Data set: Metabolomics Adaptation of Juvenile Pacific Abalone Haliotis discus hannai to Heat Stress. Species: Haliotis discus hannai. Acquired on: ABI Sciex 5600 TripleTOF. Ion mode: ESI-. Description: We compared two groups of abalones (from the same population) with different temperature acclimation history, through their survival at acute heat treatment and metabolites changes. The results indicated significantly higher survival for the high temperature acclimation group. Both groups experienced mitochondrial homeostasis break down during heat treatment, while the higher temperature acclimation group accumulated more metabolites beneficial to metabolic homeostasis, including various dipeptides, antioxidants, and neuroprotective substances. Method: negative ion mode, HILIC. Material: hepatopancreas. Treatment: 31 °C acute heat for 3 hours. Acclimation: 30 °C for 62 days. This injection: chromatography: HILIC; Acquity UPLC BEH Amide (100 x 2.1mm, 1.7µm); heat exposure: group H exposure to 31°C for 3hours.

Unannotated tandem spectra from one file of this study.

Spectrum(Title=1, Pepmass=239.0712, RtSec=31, mz=[223.028,74.989,91.022,149.010,96.960,206.995], intensity=[100,17,12,6,6,6])

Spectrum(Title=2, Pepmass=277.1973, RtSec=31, mz=[79.958,223.028,81.952,80.966], intensity=[100,18,13,10])

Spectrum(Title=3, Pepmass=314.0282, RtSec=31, mz=[234.056], intensity=[100])

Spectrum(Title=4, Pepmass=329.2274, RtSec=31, mz=[234.058,249.077,117.071,79.957,257.235,221.148], intensity=[100,29,20,8,6,5])

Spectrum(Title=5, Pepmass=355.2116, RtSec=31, mz=[183.009,199.005,275.058,200.017], intensity=[100,30,19,17])

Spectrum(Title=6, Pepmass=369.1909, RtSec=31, mz=[355.198,205.015,183.012,217.013,199.007,289.062], intensity=[100,8,6,5,4,4])

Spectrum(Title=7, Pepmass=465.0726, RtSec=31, mz=[241.001,96.960,369.168], intensity=[100,18,6])

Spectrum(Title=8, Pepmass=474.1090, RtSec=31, mz=[241.004,96.958,465.053,274.096], intensity=[100,32,16,5])

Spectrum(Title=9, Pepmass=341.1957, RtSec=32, mz=[183.012,199.007,200.017], intensity=[100,36,26])

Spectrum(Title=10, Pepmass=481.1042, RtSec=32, mz=[341.172,241.004,96.961], intensity=[100,59,11])

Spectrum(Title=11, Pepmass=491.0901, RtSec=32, mz=[240.999,96.963,59.012], intensity=[100,12,7])

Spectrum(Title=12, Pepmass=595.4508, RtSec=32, mz=[293.172,227.199,59.015,240.999,267.195,491.061,255.238,311.188,349.201,385.224,467.223,577.413,367.222,413.191,434.172,523.229], intensity=[100,63,19,19,15,15,11,11,11,11,11,11,8,8,8,8])

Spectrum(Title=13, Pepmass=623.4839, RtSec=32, mz=[595.412,255.233,267.198,293.172,227.197,563.241,581.253,605.439,59.012,311.198,367.213,385.219,543.942,275.207,277.223,278.223,281.252,341.125,402.182,495.243,519.248,545.195,549.360,577.380,579.292,593.579,595.213,479.222,480.111,480.237,485.279,500.224,501.228,511.200,515.217,517.187], intensity=[100,87,52,52,31,31,31,31,21,21,21,21,21,10,10,10,10,10,10,10,10,10,10,10,10,10,10,9,9,9,9,9,9,9,9,9])

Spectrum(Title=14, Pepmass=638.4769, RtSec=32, mz=[623.451,59.014,119.971,355.163,382.210,553.224,578.234,168.043,227.188,241.012,255.242,302.169,303.132,311.158,506.224,519.193,534.216,563.244,594.192,605.408,623.122,636.452,186.059,195.113,197.118,458.248,468.305,475.295,482.266,484.258,485.326,491.126,492.061,518.233,520.379,522.146], intensity=[100,35,35,35,35,35,35,18,18,18,18,18,18,18,18,18,18,18,18,18,18,18,15,15,15,15,15,15,15,15,15,15,15,15,15,15])

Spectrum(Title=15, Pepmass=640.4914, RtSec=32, mz=[638.450,59.014,358.205,255.233,281.245,622.403,61.986,256.238,279.222,444.289,580.253,580.369,596.338,638.244,430.354,431.380,431.491,432.236,441.196,444.698,445.015,456.144,458.164,462.248,467.101,468.168,474.193,477.199,480.206,486.311,489.247,491.344,492.239,493.181,496.159,501.224], intensity=[100,41,25,16,16,16,8,8,8,8,8,8,8,8,7,7,7,7,7,7,7,7,7,7,7,7,7,7,7,7,7,7,7,7,7,7])

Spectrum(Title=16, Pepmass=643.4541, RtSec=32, mz=[293.172,640.458,275.205,539.200,385.216,625.393,239.161,255.231,267.198,281.240,311.188,367.203,45.996,59.021,61.990,126.900,253.206,265.141,269.209,295.030,303.228,314.001,524.155,547.234,551.430,561.202,583.195,583.399,597.392,607.439,611.186,616.384,622.322,641.386,447.036,451.328], intensity=[100,86,77,39,29,29,19,19,19,19,19,19,10,10,10,10,10,10,10,10,10,10,10,10,10,10,10,10,10,10,10,10,10,10,8,8])

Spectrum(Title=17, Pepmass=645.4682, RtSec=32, mz=[643.417,277.220,293.174,255.233,59.016,275.207,367.213,385.216,618.405,137.056,267.184,276.206,281.250,311.193,315.187,355.148,449.199,475.228,497.183,529.199,557.406,565.301,585.189,585.509,586.220,587.234,592.340,601.235,601.400,613.188,627.423,404.918,416.153,419.295,422.048,431.305], intensity=[100,80,80,60,40,40,40,40,40,20,20,20,20,20,20,20,20,20,20,20,20,20,20,20,20,20,20,20,20,20,20,17,17,17,17,17])

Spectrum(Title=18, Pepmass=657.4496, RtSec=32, mz=[59.012,597.395,248.137,401.278,443.291,579.374,83.050,639.398,461.306,195.103], intensity=[100,57,31,11,7,6,6,6,5,4])

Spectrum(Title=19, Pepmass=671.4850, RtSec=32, mz=[657.401,597.406,59.014,303.235,475.283,611.380,61.990,248.144,255.229,267.198,293.174,385.216,401.278,415.253,579.408,593.346,621.439,639.402,653.447], intensity=[100,47,38,10,10,10,7,7,7,7,7,7,7,7,7,7,7,7,7])

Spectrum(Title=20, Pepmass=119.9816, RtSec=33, mz=[79.957], intensity=[100])

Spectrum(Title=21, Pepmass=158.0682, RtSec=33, mz=[79.957,130.068,128.047,61.990,129.057,156.043,158.067], intensity=[100,56,39,8,8,5,5])

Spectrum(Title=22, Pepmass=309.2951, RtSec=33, mz=[291.267,79.957], intensity=[100,86])

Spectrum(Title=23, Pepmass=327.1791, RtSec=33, mz=[309.277,183.014,199.007,61.988,200.015], intensity=[100,16,6,5,5])

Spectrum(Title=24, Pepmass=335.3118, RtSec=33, mz=[327.167], intensity=[100])

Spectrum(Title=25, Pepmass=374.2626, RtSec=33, mz=[335.293,61.988,256.233,316.166], intensity=[100,14,8,5])

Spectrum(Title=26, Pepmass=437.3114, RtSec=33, mz=[59.014], intensity=[100])

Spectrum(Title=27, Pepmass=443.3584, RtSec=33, mz=[59.014], intensity=[100])

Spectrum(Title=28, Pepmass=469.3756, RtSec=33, mz=[59.014,61.988], intensity=[100,4])

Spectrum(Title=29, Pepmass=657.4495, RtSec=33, mz=[59.014,597.389,195.107,401.284], intensity=[100,44,5,4])

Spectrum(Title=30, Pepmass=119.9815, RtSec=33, mz=[79.958], intensity=[100])
